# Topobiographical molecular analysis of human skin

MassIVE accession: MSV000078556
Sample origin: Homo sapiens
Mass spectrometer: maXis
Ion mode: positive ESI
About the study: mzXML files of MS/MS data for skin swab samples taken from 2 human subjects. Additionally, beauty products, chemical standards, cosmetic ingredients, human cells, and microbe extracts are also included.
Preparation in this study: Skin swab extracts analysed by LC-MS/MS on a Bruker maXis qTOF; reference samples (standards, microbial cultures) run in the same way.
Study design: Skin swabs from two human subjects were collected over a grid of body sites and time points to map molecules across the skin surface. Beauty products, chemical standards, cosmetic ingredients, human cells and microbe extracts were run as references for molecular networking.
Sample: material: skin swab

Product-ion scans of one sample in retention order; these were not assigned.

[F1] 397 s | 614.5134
133.0860	143
145.0157	39
155.0991	30
177.1122	106
179.1172	39
181.1893	44
215.0642	35
219.1245	34
221.1375	58
227.2403	42
251.1923	34
265.1661	67
266.1698	57
271.2644	91
309.1915	32
315.2919	80
316.2905	30
327.2029	37
337.1099	35
353.2176	57
354.2309	36
359.3077	31
397.2455	36
415.2542	181
416.2471	36
597.4575	999
598.4596	286
599.4656	80

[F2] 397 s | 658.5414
133.0864	222
177.1120	198
183.2223	65
217.1247	53
221.1329	103
222.1426	57
251.0819	67
265.1649	133
277.0909	63
303.1181	61
309.1851	61
315.2936	154
363.2513	61
403.3418	71
445.2817	63
459.2798	172
460.2808	59
461.3775	57
479.3037	55
491.3818	71
522.3148	57
561.3983	453
562.4033	150
577.3698	75
597.4543	103
641.4819	999
642.4879	599
643.4836	107

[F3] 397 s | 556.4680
117.0915	36
133.0859	292
135.1007	34
169.1932	34
170.1963	34
177.1117	209
183.2080	37
199.1246	34
221.1381	117
222.1420	51
239.1489	41
257.2479	161
258.2519	38
265.1632	89
301.2730	132
309.1906	46
327.2065	62
353.2083	30
371.2269	284
372.2327	62
459.2896	35
495.3870	62
539.4148	999
540.4199	514
541.4205	45
549.8808	31
553.4266	34
554.4207	42

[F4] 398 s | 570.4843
133.0870	90
177.1106	103
221.1385	78
265.1628	51
271.2637	50
309.1892	38
315.2885	111
371.2286	221
372.2313	84
465.3819	47
509.4079	39
553.4305	999
554.4316	292
555.4337	59

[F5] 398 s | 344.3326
105.0333	490
106.0370	96
106.0864	488
107.0918	52
109.1062	71
123.0844	42
135.1220	50
142.0093	46
163.0764	999
164.0783	144
187.0203	50
207.1493	56
221.1273	42
222.1159	54
223.1275	50
232.1230	48
282.2837	42
283.2634	163
284.2675	65
288.1464	52
313.2186	60
324.2860	42
326.2977	81
326.3372	42
327.2106	42
341.2806	40
342.2252	42
342.3687	42

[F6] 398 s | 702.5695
105.0372	66
118.0699	63
133.0846	226
163.0764	184
177.1140	118
189.0459	71
196.1367	71
221.1414	150
233.0702	84
265.1632	202
315.2895	81
331.2076	68
353.2225	81
365.1328	321
373.0075	71
387.2213	81
397.2424	197
459.2838	152
465.3786	68
485.3054	95
503.3077	205
587.4163	84
605.4213	715
606.4293	236
685.5103	999
686.5088	394
687.5149	103
699.4726	66

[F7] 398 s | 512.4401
117.0928	43
133.0864	155
169.1949	30
177.1120	156
178.1135	35
213.2202	35
221.1389	100
257.2474	119
265.1631	46
301.2741	69
327.2019	219
328.2033	49
407.3383	52
414.7567	50
451.3612	46
495.3890	999
496.3929	261
497.3914	58

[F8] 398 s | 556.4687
113.1306	62
133.0866	334
134.0886	59
135.0851	55
177.1123	273
213.2229	59
221.1364	83
257.2471	129
258.2483	120
265.1642	155
271.2605	59
283.1747	62
301.2733	181
309.1934	70
353.2143	98
371.2274	295
372.2318	81
458.7825	57
496.3844	55
499.3501	60
509.4052	81
539.4160	999
540.4186	483
541.3409	75
541.4255	62
550.3897	96
553.4283	189
554.4308	62

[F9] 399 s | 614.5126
133.0851	201
134.0897	53
149.1333	42
155.0988	46
173.1523	116
177.1103	204
183.2109	100
221.1400	163
231.1910	122
265.1624	105
271.2613	112
273.2017	44
283.1724	44
309.1910	44
312.2095	71
315.2888	260
316.2962	76
337.1006	66
371.2240	97
384.0042	44
415.2537	313
416.2585	51
432.2398	44
509.4073	61
597.4567	999
598.4619	355
599.4633	73
612.4689	56

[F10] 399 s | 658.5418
117.0904	76
133.0858	102
141.0537	49
161.0886	40
175.1375	39
177.1137	193
221.1350	69
234.0809	39
265.1632	66
271.2588	69
272.2671	49
303.2151	43
315.2901	134
316.3015	39
325.1674	40
327.1998	51
365.1360	88
374.9030	42
387.3348	39
415.2535	66
453.3286	49
459.2795	213
460.2849	57
561.3975	208
562.3979	103
641.4805	999
642.4874	330
643.4926	57

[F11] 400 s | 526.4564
133.0854	137
177.1124	182
183.2114	97
221.1390	70
227.2363	51
239.1476	34
265.1635	34
271.2613	55
283.1744	57
309.1918	47
315.2868	82
327.2017	472
328.2033	56
377.3200	43
509.4048	999
510.4065	264
511.4074	57

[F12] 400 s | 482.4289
133.0855	157
177.1111	97
221.1383	48
271.2611	40
283.1750	486
284.1779	85
315.2885	42
465.3770	999
466.3810	252
467.3837	51
